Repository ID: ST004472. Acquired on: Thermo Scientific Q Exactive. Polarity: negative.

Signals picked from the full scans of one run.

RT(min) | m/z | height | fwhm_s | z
1.09 | 198.954 | 4.7e5 | 18 | -
1.10 | 138.019 | 1.2e6 | 15 | 1
1.46 | 114.936 | 1.6e6 | 68 | 1
1.46 | 135.971 | 5.7e5 | 57 | 1
1.53 | 130.087 | 4.8e5 | 32 | 1
1.61 | 75.008 | 5.6e5 | 42 | -
1.99 | 265.148 | 1.0e6 | 8 | 1
2.01 | 485.282 | 6.5e5 | 8 | 1
2.04 | 325.184 | 1.2e6 | 9 | 1
2.04 | 172.991 | 6.1e5 | 10 | 1
2.05 | 311.168 | 9.5e5 | 9 | 1
2.13 | 126.905 | 3.0e6 | 21 | -
2.22 | 239.129 | 5.0e5 | 6 | 1
2.38 | 248.023 | 5.1e6 | 19 | 1
2.39 | 311.295 | 5.2e5 | 5 | 1
2.40 | 303.232 | 6.8e5 | 5 | 1
2.42 | 283.264 | 5.0e7 | 5 | 1
2.42 | 281.248 | 2.6e6 | 5 | 1
2.44 | 279.233 | 1.4e6 | 5 | 1
2.44 | 269.248 | 5.4e5 | 5 | 1
2.45 | 447.134 | 5.6e5 | 5 | 1
2.46 | 255.233 | 8.5e7 | 5 | 1
2.46 | 315.254 | 5.3e5 | 5 | 1
2.48 | 241.217 | 6.2e5 | 5 | 1
2.51 | 227.201 | 4.9e6 | 5 | 1
2.51 | 91.022 | 5.5e5 | 3 | -
2.51 | 529.462 | 5.4e6 | 8 | 1
2.51 | 293.176 | 3.0e6 | 5 | 1
2.52 | 129.055 | 2.7e6 | 6 | 1
2.52 | 83.025 | 6.7e5 | 8 | 1
2.54 | 695.311 | 2.6e6 | 7 | 1
2.54 | 627.520 | 1.2e6 | 8 | 1
2.54 | 679.317 | 6.8e5 | 6 | -
2.56 | 199.170 | 2.1e6 | 5 | 1
2.56 | 91.022 | 7.1e5 | 2 | -
2.63 | 205.159 | 1.7e7 | 6 | 1
2.64 | 167.037 | 8.4e5 | 12 | 1
2.64 | 265.181 | 6.5e5 | 5 | 1
2.66 | 242.176 | 2.3e6 | 6 | 1
2.66 | 171.139 | 1.7e6 | 6 | 1
2.66 | 396.348 | 1.3e6 | 5 | 1
2.67 | 447.063 | 1.4e6 | 10 | 1
2.67 | 417.590 | 5.3e5 | 2 | -
2.68 | 313.078 | 2.7e7 | 6 | 1
2.68 | 165.040 | 1.3e7 | 12 | 1
2.68 | 297.047 | 6.4e6 | 8 | 1
2.68 | 373.045 | 6.0e6 | 5 | 1
2.68 | 314.078 | 4.8e6 | 5 | 1
2.68 | 445.353 | 2.7e6 | 6 | -
2.68 | 149.009 | 2.0e6 | 12 | 1
2.68 | 166.040 | 1.3e6 | 12 | 1
2.68 | 433.065 | 7.7e5 | 5 | 1
2.68 | 367.212 | 5.7e5 | 6 | 1
2.69 | 78.919 | 4.1e6 | 5 | -
2.69 | 91.022 | 2.9e6 | 5 | 1
2.69 | 298.046 | 1.1e6 | 8 | 1
2.70 | 417.053 | 1.4e6 | 3 | 1
2.71 | 374.244 | 3.9e6 | 7 | 1
2.71 | 437.226 | 2.1e6 | 7 | 1
2.71 | 299.026 | 1.6e6 | 7 | 1
2.71 | 359.047 | 1.6e6 | 6 | 1
2.71 | 371.066 | 1.6e6 | 7 | 1
2.71 | 110.975 | 1.2e6 | 5 | -
2.71 | 361.187 | 1.1e6 | 6 | 1
2.71 | 446.356 | 7.4e5 | 6 | -
2.71 | 301.166 | 7.3e5 | 6 | 1
2.71 | 515.431 | 6.8e5 | 4 | 1
2.72 | 417.322 | 2.6e8 | 8 | 1
2.72 | 157.123 | 5.8e6 | 6 | 1
2.72 | 434.265 | 4.2e6 | 6 | 1
2.72 | 417.593 | 2.1e6 | 7 | 1
2.72 | 437.239 | 9.1e5 | 7 | 1
2.72 | 223.134 | 5.0e5 | 7 | -
2.73 | 403.306 | 3.1e6 | 9 | 1
2.73 | 417.048 | 2.0e6 | 7 | 1
2.74 | 420.296 | 2.6e6 | 7 | 1
2.74 | 357.301 | 1.5e6 | 7 | -
2.74 | 723.594 | 7.2e5 | 5 | 1
2.74 | 487.399 | 5.7e5 | 6 | 1
2.75 | 239.059 | 8.3e7 | 7 | 1
2.75 | 283.264 | 5.2e7 | 8 | 1
2.75 | 223.028 | 3.7e7 | 8 | 1
2.75 | 393.277 | 1.9e7 | 7 | 1
2.75 | 80.916 | 5.6e6 | 13 | -
2.75 | 78.918 | 5.5e6 | 9 | -
2.75 | 389.537 | 3.3e6 | 2 | 1
2.75 | 695.563 | 2.2e6 | 4 | 1
2.75 | 410.221 | 7.6e5 | 6 | 1
2.75 | 311.295 | 5.0e5 | 8 | -
2.76 | 240.059 | 1.3e7 | 7 | 1
2.76 | 224.028 | 5.4e6 | 8 | 1
2.76 | 389.044 | 3.9e6 | 6 | -
2.76 | 110.975 | 1.0e6 | 5 | -
2.76 | 299.080 | 6.1e5 | 7 | -
2.76 | 389.290 | 4.5e8 | 8 | 1
2.76 | 255.233 | 5.9e7 | 8 | 1
2.76 | 365.246 | 1.1e7 | 7 | 1
2.76 | 667.531 | 2.0e6 | 4 | 1
2.76 | 694.567 | 6.0e5 | 4 | -
2.76 | 73.029 | 5.2e5 | 33 | -
2.77 | 329.269 | 1.5e6 | 8 | 1
2.77 | 390.542 | 7.7e5 | 6 | 1
2.77 | 199.134 | 7.7e5 | 7 | -
2.77 | 687.577 | 7.5e5 | 6 | -
2.78 | 389.534 | 3.6e6 | 4 | -
2.78 | 659.546 | 6.8e5 | 5 | 1
2.79 | 392.265 | 1.2e6 | 7 | -
2.79 | 390.047 | 9.1e5 | 6 | -
2.79 | 409.195 | 7.5e5 | 9 | -
2.80 | 375.275 | 3.0e6 | 8 | 1
2.80 | 431.300 | 1.6e6 | 6 | 1
2.80 | 411.193 | 8.5e5 | 8 | 1
2.80 | 473.384 | 6.6e5 | 5 | 1
2.80 | 255.102 | 6.3e5 | 6 | -
2.81 | 361.259 | 8.0e6 | 7 | 1
2.81 | 143.107 | 4.7e6 | 5 | 1
2.81 | 101.024 | 4.1e6 | 7 | 1
2.81 | 417.597 | 1.1e6 | 7 | -
2.81 | 449.173 | 7.0e5 | 5 | 1
2.81 | 239.179 | 5.1e5 | 7 | -
2.82 | 389.048 | 2.8e6 | 7 | 1
2.82 | 389.538 | 2.2e6 | 4 | -
2.83 | 473.217 | 7.2e6 | 7 | 1
2.83 | 227.201 | 7.6e5 | 8 | 1
2.83 | 417.052 | 6.8e5 | 3 | -
2.86 | 169.098 | 8.3e5 | 5 | 1
2.87 | 190.051 | 6.7e5 | 6 | 1
2.87 | 433.316 | 6.0e5 | 5 | 1
2.87 | 142.087 | 5.4e5 | 4 | 1
2.87 | 174.056 | 5.3e5 | 6 | 1
2.91 | 165.040 | 7.5e6 | 6 | 1
2.91 | 149.009 | 9.2e5 | 6 | 1
2.91 | 129.092 | 5.5e5 | 6 | 1
2.92 | 225.062 | 4.3e6 | 6 | 1
2.92 | 166.040 | 8.2e5 | 6 | 1
2.92 | 135.045 | 7.0e5 | 12 | -
2.98 | 121.029 | 5.4e6 | 11 | 1
2.98 | 151.040 | 7.2e5 | 8 | 1
2.99 | 463.327 | 5.0e5 | 6 | 1
3.00 | 146.024 | 7.5e5 | 6 | 1
3.03 | 115.076 | 6.2e5 | 8 | 1
3.07 | 101.061 | 6.5e5 | 10 | 1
3.12 | 174.056 | 1.7e6 | 5 | 1
3.16 | 73.029 | 1.8e6 | 11 | 1
3.16 | 75.008 | 8.0e5 | 30 | 1
3.20 | 235.953 | 4.8e5 | 26 | -
3.23 | 172.957 | 1.0e6 | 25 | -
3.23 | 154.947 | 5.1e5 | 25 | -
3.26 | 141.017 | 7.6e5 | 20 | -
3.31 | 85.999 | 2.2e6 | 24 | -
3.31 | 114.936 | 6.3e5 | 17 | -
3.35 | 252.884 | 5.5e5 | 22 | -
3.37 | 254.882 | 5.6e5 | 21 | -
3.38 | 163.040 | 5.2e5 | 25 | 1
3.48 | 283.264 | 2.6e6 | 16 | 1
3.50 | 158.124 | 6.0e5 | 9 | 1
3.60 | 129.055 | 3.5e6 | 24 | 1
3.61 | 158.061 | 5.5e7 | 29 | -
3.61 | 144.045 | 1.1e7 | 30 | 1
3.61 | 155.061 | 7.9e5 | 35 | 1
3.65 | 159.064 | 5.9e6 | 29 | -
3.65 | 130.066 | 1.3e6 | 29 | -
3.66 | 255.233 | 1.0e7 | 14 | 1
3.67 | 158.124 | 6.8e5 | 13 | 1
3.69 | 158.125 | 5.6e5 | 4 | 1
3.73 | 293.176 | 3.7e6 | 16 | 1
3.83 | 213.051 | 1.7e6 | 28 | 1
3.84 | 227.201 | 8.3e5 | 16 | 1
4.07 | 199.170 | 9.7e5 | 17 | 1
4.07 | 219.077 | 4.8e5 | 11 | 1
4.09 | 162.056 | 4.7e5 | 18 | 1
4.19 | 101.024 | 1.7e7 | 17 | 1
4.19 | 160.040 | 1.0e6 | 20 | 1
4.19 | 163.076 | 5.1e5 | 9 | 1
4.21 | 171.139 | 1.4e6 | 9 | 1
4.21 | 333.091 | 5.3e5 | 7 | 1
4.24 | 169.098 | 1.9e6 | 10 | 1
4.24 | 135.045 | 1.6e6 | 19 | 1
4.24 | 142.087 | 1.5e6 | 10 | 1
4.24 | 166.051 | 8.8e5 | 7 | -
4.24 | 227.165 | 8.1e5 | 7 | 1
4.26 | 190.051 | 1.4e7 | 6 | 1
4.26 | 121.029 | 9.9e6 | 9 | 1
4.26 | 157.123 | 9.4e6 | 7 | 1
4.26 | 174.056 | 8.3e6 | 7 | 1
4.26 | 143.107 | 6.6e6 | 7 | 1
4.26 | 87.009 | 5.1e6 | 10 | 1
4.26 | 218.046 | 4.2e6 | 7 | 1
4.26 | 146.061 | 2.8e6 | 6 | 1
4.26 | 130.066 | 2.3e6 | 9 | 1
4.26 | 136.040 | 1.5e6 | 7 | 1
4.26 | 90.019 | 1.3e6 | 9 | -
4.26 | 217.062 | 7.2e5 | 7 | 1
4.26 | 229.044 | 7.1e5 | 7 | -
4.26 | 83.025 | 7.1e5 | 69 | -
4.26 | 186.103 | 6.5e5 | 204 | -
4.26 | 93.034 | 5.9e5 | 9 | -
4.26 | 115.040 | 5.8e5 | 13 | -
4.26 | 165.019 | 5.4e5 | 9 | 1
4.26 | 254.022 | 5.0e5 | 6 | -
